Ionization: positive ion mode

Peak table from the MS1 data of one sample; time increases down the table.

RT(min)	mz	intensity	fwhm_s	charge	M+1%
16.51	662.654	3.5e1	8	-	-
16.51	591.573	3.4e1	4	-	-
16.51	691.709	1.6e1	6	-	-
16.51	531.372	9.1e0	3	-	-
16.51	273.171	3.3e1	7	-	-
16.51	647.633	2.5e1	8	-	-
16.51	556.580	2.2e1	4	-	-
16.51	730.723	1.9e1	5	-	-
16.51	217.115	1.7e1	4	-	-
16.51	545.490	1.6e1	5	-	-
16.52	102.129	3.2e1	5	-	-
16.52	758.746	1.0e1	5	-	-
16.52	142.995	7.1e0	7	-	-
16.53	568.599	3.9e1	4	-	-
16.53	406.345	2.6e1	5	-	-
16.54	550.539	4.4e1	14	-	-
16.54	590.570	3.9e1	7	-	-
16.54	522.507	2.7e1	5	-	-
16.54	587.535	2.1e1	7	-	-
16.54	141.001	1.4e1	6	-	-
16.54	492.468	1.2e1	3	-	-
16.54	776.793	4.1e0	4	-	-
16.55	616.588	4.1e1	6	-	-
16.55	602.576	3.3e1	10	-	-
16.55	170.101	1.6e1	6	-	-
16.55	573.522	1.5e1	4	-	-
16.55	173.087	9.6e0	4	-	-
16.56	619.603	3.1e1	7	-	-
16.56	605.586	3.1e1	8	-	-
16.56	496.496	2.0e1	13	-	-
16.56	613.190	1.1e1	4	-	-
16.56	504.465	9.9e0	5	-	-
16.57	660.637	2.9e1	4	-	-
16.57	666.693	2.6e1	6	-	-
16.57	681.666	1.7e1	5	-	-
16.57	129.988	1.3e1	2	-	-
16.57	477.425	8.1e0	5	-	-
16.57	554.570	4.1e1	3	-	-
16.57	646.629	3.5e1	8	-	-
16.57	182.199	3.1e1	4	-	-
16.57	607.608	2.8e1	5	-	-
16.57	661.643	2.4e1	7	-	-
16.57	569.577	2.0e1	3	-	-
16.57	523.499	1.9e1	6	-	-
16.57	544.489	1.5e1	6	-	-
16.57	721.564	1.4e1	5	-	-
16.57	757.727	6.1e0	3	-	-
16.58	674.649	3.2e1	4	-	-
16.58	621.603	3.0e1	5	-	-
16.58	635.638	2.8e1	7	-	-
16.58	565.561	2.5e1	11	-	-
16.58	671.633	1.5e1	4	-	-
16.58	136.027	1.4e1	6	-	-
16.58	111.527	1.1e1	3	-	-
16.58	145.966	8.0e0	5	-	-
16.59	529.429	1.6e1	3	-	-
16.59	487.379	1.1e1	5	-	-
16.60	650.650	3.8e1	5	-	-
16.60	640.606	2.8e1	4	-	-
16.60	534.500	2.6e1	8	-	-
16.60	688.668	2.4e1	3	-	-
16.60	521.487	1.7e1	6	-	-
16.60	102.076	9.9e0	6	-	-
16.61	582.610	4.6e1	8	-	-
16.61	522.498	2.3e1	3	-	-
16.61	631.600	2.3e1	4	-	-
16.61	718.737	2.0e1	5	-	-
16.61	399.320	1.7e1	4	-	-
16.61	105.959	1.4e1	9	-	-
16.61	705.722	1.1e1	5	-	-
16.61	479.433	1.1e1	3	-	-
16.62	182.197	3.2e1	2	-	-
16.62	556.583	1.7e1	6	-	-
16.62	673.644	1.5e1	5	-	-
16.62	715.209	1.2e1	7	-	-
16.62	569.472	9.2e0	5	-	-
16.62	607.597	3.5e1	4	-	-
16.62	563.533	2.5e1	11	-	-
16.62	170.105	1.5e1	4	-	-
16.62	611.212	9.1e0	5	-	-
16.63	610.626	3.3e1	7	-	-
16.63	518.467	1.6e1	3	-	-
16.63	547.497	1.4e1	5	-	-
16.63	519.458	9.1e0	6	-	-
16.64	660.649	3.2e1	5	-	-
16.65	102.130	3.3e1	4	-	-
16.65	586.544	2.2e1	6	-	-
16.65	530.456	1.1e1	5	-	-
16.65	171.156	1.0e1	6	-	-
16.65	489.405	5.1e0	4	-	-
16.66	576.554	4.3e1	3	-	-
16.66	103.959	2.5e1	4	-	-
16.66	261.157	2.5e1	3	-	-
16.66	522.514	2.4e1	4	-	-
16.66	681.697	1.2e1	4	-	-
16.66	100.515	9.1e0	3	-	-
16.67	783.589	3.6e1	4	-	-
16.67	662.653	3.5e1	4	-	-
16.67	548.525	2.4e1	3	-	-
16.67	215.124	1.5e1	4	-	-
16.67	737.769	8.1e0	5	-	-
16.68	217.112	3.0e1	4	-	-
16.68	602.568	2.8e1	5	-	-
16.68	561.531	2.1e1	7	-	-
16.68	687.663	1.2e1	4	-	-
16.68	590.572	4.3e1	7	-	-
16.68	648.642	4.2e1	4	-	-
16.68	643.597	1.8e1	5	-	-
16.68	601.539	1.7e1	5	-	-
16.68	492.454	1.2e1	4	-	-
16.68	727.684	8.1e0	3	-	-
16.69	622.645	3.6e1	3	-	-
16.69	644.621	3.1e1	15	-	-
16.69	560.508	2.2e1	2	-	-
16.69	136.030	1.4e1	4	-	-
16.69	331.216	1.1e1	5	-	-
16.70	588.552	2.7e1	5	-	-
16.70	718.692	1.7e1	5	-	-
16.70	406.339	1.6e1	4	-	-
16.70	301.172	1.4e1	4	-	-
16.70	147.941	8.1e0	4	-	-
16.71	620.612	4.6e1	5	-	-
16.71	634.628	4.4e1	7	-	-
16.71	524.524	2.9e1	5	-	-
16.71	678.675	2.7e1	7	-	-
16.71	716.700	1.2e1	5	-	-
16.71	129.997	1.2e1	6	-	-
16.71	124.089	1.1e1	14	-	-
16.72	554.582	3.8e1	4	-	-
16.72	674.641	3.4e1	5	-	-
16.72	540.553	3.0e1	13	-	-
16.72	690.683	2.8e1	5	-	-
16.72	718.718	1.9e1	3	-	-
16.72	612.640	1.7e1	3	-	-
16.72	507.484	1.3e1	4	-	-
16.72	518.479	1.2e1	4	-	-
16.72	490.461	7.1e0	5	-	-
16.73	648.651	4.3e1	3	-	-
16.73	550.531	3.1e1	4	-	-
16.73	567.579	2.3e1	5	-	-
16.73	625.666	1.4e1	4	-	-
16.73	713.666	1.1e1	3	-	-
16.73	100.511	8.1e0	9	-	-
16.73	622.628	4.4e1	10	-	-
16.73	634.636	3.6e1	4	-	-
16.73	182.199	3.2e1	5	-	-
16.73	572.528	2.0e1	5	-	-
16.73	147.936	1.3e1	3	-	-
16.73	158.968	1.0e1	3	-	-
16.74	578.569	4.5e1	9	-	-
16.74	650.648	3.9e1	5	-	-
16.74	616.583	3.8e1	8	-	-
16.74	644.608	3.6e1	5	1	56
16.74	605.595	3.1e1	3	-	-
16.74	577.560	2.5e1	10	-	-
16.74	625.562	2.5e1	4	-	-
16.74	584.512	2.0e1	2	-	-
16.74	112.025	9.8e0	7	-	-
16.74	715.185	7.1e0	3	-	-
16.75	588.547	3.7e1	4	-	-
16.75	587.530	2.1e1	9	-	-
16.75	399.313	1.8e1	3	-	-
16.75	525.532	1.6e1	4	-	-
16.75	559.487	1.5e1	5	-	-
16.75	491.435	1.3e1	3	-	-
16.75	111.524	6.1e0	6	-	-
16.76	338.350	4.4e1	16	-	-
16.76	536.525	3.7e1	9	-	-
16.76	664.666	2.8e1	5	-	-
16.76	643.610	1.9e1	4	-	-
16.76	509.494	1.6e1	4	-	-
16.76	709.659	1.4e1	5	-	-
16.77	146.985	3.3e1	4	-	-
16.77	574.541	2.4e1	6	-	-
16.77	553.553	2.1e1	5	-	-
16.77	677.660	1.6e1	5	-	-
16.78	638.664	3.2e1	7	1	54
16.78	565.556	2.8e1	5	-	-
16.78	675.661	2.3e1	4	-	-
16.78	523.501	2.0e1	4	-	-
16.78	170.100	1.4e1	3	-	-
16.78	681.719	1.2e1	3	-	-
16.78	527.437	1.0e1	4	-	-
16.79	621.611	4.4e1	7	-	-
16.79	607.612	3.9e1	4	-	-
16.79	632.612	3.8e1	8	-	-
16.79	602.574	3.4e1	13	-	-
16.79	630.590	2.9e1	4	-	-
16.79	406.342	2.0e1	4	-	-
16.79	514.542	1.0e1	6	-	-
16.79	259.153	8.8e0	4	-	-
16.79	141.967	7.1e0	4	-	-
16.79	564.557	4.3e1	11	-	-
16.79	524.526	2.8e1	4	-	-
16.79	617.556	2.0e1	4	-	-
16.79	102.089	2.0e1	4	-	-
16.79	717.718	1.6e1	4	-	-
16.79	595.465	6.1e0	6	-	-
16.80	637.643	3.1e1	7	-	-
16.80	540.560	3.0e1	4	-	-
